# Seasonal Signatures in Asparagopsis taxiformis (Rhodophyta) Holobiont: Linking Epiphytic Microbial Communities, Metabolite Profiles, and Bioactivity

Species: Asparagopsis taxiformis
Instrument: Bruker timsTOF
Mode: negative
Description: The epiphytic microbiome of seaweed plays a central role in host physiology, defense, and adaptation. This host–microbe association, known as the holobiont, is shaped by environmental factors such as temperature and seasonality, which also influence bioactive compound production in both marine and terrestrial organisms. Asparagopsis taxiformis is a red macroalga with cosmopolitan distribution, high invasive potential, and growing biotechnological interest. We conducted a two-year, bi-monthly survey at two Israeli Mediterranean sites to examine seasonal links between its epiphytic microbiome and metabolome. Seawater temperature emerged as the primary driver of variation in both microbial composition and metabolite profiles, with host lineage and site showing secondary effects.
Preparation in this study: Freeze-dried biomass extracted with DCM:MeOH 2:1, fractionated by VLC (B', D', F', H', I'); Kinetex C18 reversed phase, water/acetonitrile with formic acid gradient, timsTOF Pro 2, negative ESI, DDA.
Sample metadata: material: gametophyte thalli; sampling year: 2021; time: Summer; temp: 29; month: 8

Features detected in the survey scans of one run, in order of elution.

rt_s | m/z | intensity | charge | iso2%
429 | 226.873 | 1.8e3 | - | -
429 | 224.875 | 1.7e3 | - | -
433 | 235.133 | 1.8e3 | - | -
433 | 440.860 | 1.7e3 | - | -
433 | 350.870 | 1.4e3 | - | -
433 | 359.262 | 1.4e3 | - | -
435 | 343.191 | 3.0e3 | - | -
435 | 166.957 | 1.5e3 | - | -
435 | 437.327 | 1.3e3 | - | -
435 | 471.140 | 1.1e3 | - | -
436 | 443.141 | 1.4e3 | - | -
437 | 443.208 | 2.0e3 | - | -
437 | 244.906 | 1.7e3 | - | -
438 | 295.227 | 1.5e3 | - | -
439 | 383.243 | 1.8e3 | - | -
440 | 299.259 | 2.3e3 | - | -
440 | 261.059 | 1.4e3 | - | -
441 | 506.829 | 1.4e3 | - | -
441 | 310.878 | 1.4e3 | - | -
442 | 400.868 | 3.3e3 | - | -
442 | 421.084 | 3.1e3 | - | -
442 | 419.086 | 2.9e3 | - | -
442 | 246.898 | 2.7e3 | - | -
442 | 341.176 | 2.7e3 | - | -
442 | 204.913 | 2.6e3 | - | -
443 | 225.186 | 3.3e3 | - | -
443 | 352.862 | 2.0e3 | - | -
443 | 286.891 | 1.8e3 | - | -
445 | 283.228 | 3.2e3 | - | -
445 | 485.282 | 2.8e3 | - | -
446 | 485.155 | 2.6e3 | - | -
446 | 373.087 | 2.1e3 | - | -
446 | 371.089 | 2.1e3 | - | -
446 | 487.153 | 2.1e3 | - | -
448 | 379.192 | 2.1e3 | - | -
449 | 242.830 | 2.5e3 | - | -
449 | 285.244 | 2.2e3 | - | -
450 | 246.826 | 2.4e3 | - | -
450 | 435.311 | 2.4e3 | - | -
452 | 449.327 | 2.5e3 | - | -
